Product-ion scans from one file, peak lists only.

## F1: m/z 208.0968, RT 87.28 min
strong (>30%): 208.0968

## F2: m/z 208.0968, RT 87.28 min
strong (>30%): 165.0911 208.0967
medium (5-30%): 103.0538 105.0686 106.0414 106.0651 119.0489 121.0653 122.0719 133.0653 149.0587 150.0683 164.0722 190.0874
